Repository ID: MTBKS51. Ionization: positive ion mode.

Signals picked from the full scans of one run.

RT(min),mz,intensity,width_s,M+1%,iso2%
17.08,612.512,1.5e2,10,-,-
17.09,312.320,3.3e2,4,-,-
17.09,528.410,2.7e2,84,-,-
17.09,571.459,2.0e2,15,-,-
17.09,522.474,1.6e2,24,-,-
17.09,536.498,1.6e2,4,-,-
17.09,557.448,1.6e2,14,-,-
17.09,551.486,1.6e2,7,-,-
17.09,508.458,1.5e2,15,-,-
17.10,468.394,2.0e2,26,-,-
17.10,604.548,2.0e2,5,-,-
17.10,391.288,2.0e2,20,-,-
17.10,586.478,1.8e2,15,-,-
17.10,589.502,1.5e2,5,-,-
17.11,580.553,1.8e2,8,-,-
17.11,656.549,1.7e2,12,-,-
17.11,438.377,1.5e2,12,-,-
17.12,526.429,2.2e2,27,-,-
17.12,606.570,1.9e2,14,-,-
17.12,576.519,1.7e2,6,-,-
17.12,440.355,2.5e2,98,-,-
17.12,620.593,1.6e2,10,-,-
17.13,618.564,1.7e2,8,-,-
17.13,543.440,1.6e2,78,-,-
17.13,628.520,1.6e2,7,-,-
17.14,489.378,2.1e2,3,-,-
17.14,519.449,1.8e2,64,-,-
17.14,498.397,1.8e2,9,-,-
17.14,424.360,1.5e2,16,-,-
17.15,594.548,2.7e2,7,-,-
17.15,401.282,1.9e2,12,-,-
17.15,571.465,1.9e2,5,-,-
17.15,445.318,1.8e2,11,-,-
17.15,527.425,1.6e2,30,-,-
17.15,396.329,1.5e2,74,-,-
17.15,494.436,1.5e2,11,-,-
17.16,563.478,2.3e2,8,-,-
17.16,614.489,2.3e2,9,-,-
17.16,482.405,2.1e2,7,-,-
17.16,552.512,1.9e2,6,-,-
17.16,526.424,1.9e2,15,-,-
17.16,512.405,1.5e2,13,-,-
17.17,578.537,2.1e2,5,-,-
17.17,617.509,1.8e2,10,-,-
17.17,557.453,1.6e2,15,-,-
17.17,700.572,1.5e2,7,-,-
17.17,564.509,2.5e2,5,-,-
17.17,658.515,1.9e2,28,-,-
17.17,592.559,1.8e2,8,-,-
17.17,573.458,1.8e2,17,-,-
17.17,576.526,1.8e2,12,-,-
17.18,590.533,1.9e2,10,-,-
17.18,496.441,1.7e2,20,-,-
17.18,522.476,1.6e2,19,-,-
17.18,587.478,1.5e2,6,-,-
17.18,449.372,1.5e2,24,-,-
17.19,498.392,1.6e2,4,-,-
17.19,634.606,1.5e2,2,-,-
17.20,604.549,1.8e2,11,-,-
17.20,493.431,1.6e2,32,-,-
17.20,580.565,1.6e2,5,-,-
17.20,591.525,1.5e2,9,-,-
17.21,618.553,1.7e2,4,-,-
17.21,489.399,1.6e2,3,-,-
17.21,481.430,1.5e2,18,-,-
17.22,482.414,2.1e2,8,-,-
17.23,606.565,2.2e2,22,-,-
17.23,620.583,1.7e2,5,-,-
17.23,510.470,1.6e2,5,-,-
17.23,484.379,3.0e2,95,-,-
17.23,419.319,2.0e2,34,-,-
17.23,630.533,1.9e2,3,-,-
17.24,498.396,1.8e2,28,-,-
17.24,410.342,1.8e2,23,-,-
17.24,507.449,1.8e2,29,-,-
17.24,600.490,1.7e2,18,-,-
17.24,548.494,1.6e2,12,-,-
17.25,580.544,2.1e2,8,-,-
17.25,531.436,1.9e2,16,-,-
17.25,538.499,1.8e2,5,-,-
17.25,634.595,1.7e2,4,-,-
17.25,509.461,1.6e2,21,-,-
17.26,594.560,2.3e2,9,-,-
17.26,507.445,1.8e2,28,-,-
17.26,542.433,1.8e2,40,-,-
17.26,424.353,1.7e2,5,-,-
17.26,534.475,1.6e2,29,-,-
17.26,587.486,1.6e2,4,-,-
17.27,564.529,1.8e2,6,-,-
17.27,493.434,1.5e2,5,-,-
17.28,519.442,1.8e2,8,-,-
17.28,549.488,1.5e2,8,-,-
17.28,570.462,2.3e2,22,-,-
17.28,590.543,1.8e2,7,-,-
17.28,556.446,1.7e2,9,-,-
17.28,487.377,1.6e2,34,-,-
17.30,531.445,1.7e2,3,-,-
17.30,636.603,1.7e2,7,-,-
17.30,656.559,1.6e2,4,-,-
17.31,102.126,1.9e2,101,-,-
17.32,571.464,1.8e2,8,-,-
17.33,605.531,1.7e2,7,-,-
17.33,632.584,1.6e2,5,-,-
17.34,482.407,1.9e2,6,-,-
17.34,548.486,1.5e2,7,-,-
17.34,570.456,2.0e2,5,-,-
17.36,750.516,2.9e2,8,70,-
17.36,566.536,2.1e2,6,-,-
17.36,496.435,1.5e2,5,-,-
17.37,764.529,5.0e2,7,45,-
17.37,763.510,4.9e2,6,-,-
17.37,663.453,3.0e2,7,51,-
17.37,630.535,1.7e2,6,-,-
17.37,605.520,1.6e2,3,-,-
17.38,708.506,2.7e2,6,56,-
17.38,550.506,1.6e2,6,-,-
17.38,562.499,1.5e2,4,-,-
17.39,694.492,2.5e2,7,62,-
17.39,578.539,1.8e2,12,-,-
17.39,648.617,1.5e2,6,-,-
17.39,632.573,1.9e2,17,-,-
17.39,519.448,1.7e2,6,-,-
17.40,614.493,2.3e2,7,-,-
17.40,580.550,1.9e2,3,-,-
17.40,634.597,1.8e2,7,-,-
17.40,586.481,1.6e2,6,-,-
17.40,576.517,1.6e2,4,-,-
17.40,618.575,1.5e2,5,-,-
17.41,564.513,1.9e2,10,-,-
17.41,401.281,1.7e2,11,-,-
17.42,526.427,1.8e2,25,-,-
17.42,566.533,1.8e2,3,-,-
17.43,521.461,1.7e2,24,-,-
17.43,646.591,1.6e2,6,-,-
17.43,656.552,1.6e2,13,-,-
17.44,572.449,2.4e2,22,-,-
17.44,551.485,1.6e2,3,-,-
17.45,700.591,1.7e2,8,-,-
17.45,584.487,1.5e2,3,-,-
17.45,485.378,1.7e2,53,-,-
17.46,529.422,2.3e2,48,-,-
17.46,524.480,1.7e2,3,-,-
17.47,758.214,1.9e2,13,-,-
17.47,702.548,1.9e2,11,-,-
17.47,816.638,1.6e2,6,60,31
17.47,672.577,1.6e2,7,-,-
17.47,699.588,1.5e2,6,-,-
17.48,772.606,2.7e2,5,47,-
17.48,580.546,2.1e2,4,-,-
17.48,586.486,1.6e2,4,-,-
17.49,607.534,1.5e2,5,-,-
17.50,594.577,1.8e2,8,-,-
17.50,548.486,1.5e2,4,-,-
17.51,728.583,2.8e2,7,53,-
17.51,482.410,2.1e2,4,-,-
17.52,684.561,3.1e2,6,53,-
17.52,576.511,1.9e2,5,-,-
17.52,552.519,1.9e2,7,-,-
17.52,538.504,1.7e2,8,-,-
17.53,454.370,1.8e2,5,-,-
17.53,578.540,1.7e2,3,-,-
17.53,615.502,1.6e2,18,-,-
17.53,698.587,1.6e2,14,-,-
17.54,628.531,1.6e2,6,-,-
17.54,699.584,1.6e2,18,-,-
17.54,550.510,1.6e2,6,-,-
17.55,700.587,1.7e2,13,-,-
17.56,684.195,7.1e2,8,63,49
17.56,640.534,2.9e2,7,61,-
17.56,698.210,2.3e2,12,70,56
17.56,563.484,1.6e2,5,-,-
17.56,642.545,1.5e2,10,-,-
17.56,604.553,2.0e2,7,-,-
17.56,592.548,1.7e2,8,-,-
17.56,620.583,1.7e2,3,-,-
17.57,596.507,3.0e2,5,56,-
17.57,618.556,2.0e2,12,-,-
17.57,468.397,1.5e2,5,-,-
17.58,552.496,2.7e2,5,-,-
17.59,570.455,1.7e2,4,-,-
17.59,634.585,1.7e2,4,-,-
17.60,557.441,2.1e2,5,-,-
17.60,579.513,1.5e2,7,-,-
17.61,144.977,5.6e2,15,-,-
17.61,146.978,3.6e2,15,-,-
17.61,103.955,2.4e2,15,-,-
17.61,401.279,2.2e2,19,33,-
17.61,553.478,1.8e2,3,-,-
17.61,564.515,1.7e2,8,-,-
17.61,508.455,1.7e2,13,-,-
17.61,513.409,2.2e2,28,-,-
17.61,273.163,1.5e2,26,-,-
17.62,487.374,1.8e2,15,-,-
17.62,536.494,1.7e2,39,-,-
17.63,445.310,2.1e2,3,-,-
17.63,357.256,2.0e2,26,26,-
17.64,550.501,1.7e2,6,-,-
17.65,634.603,1.6e2,12,-,-
17.66,562.502,1.7e2,18,-,-
17.66,517.429,1.8e2,13,-,-
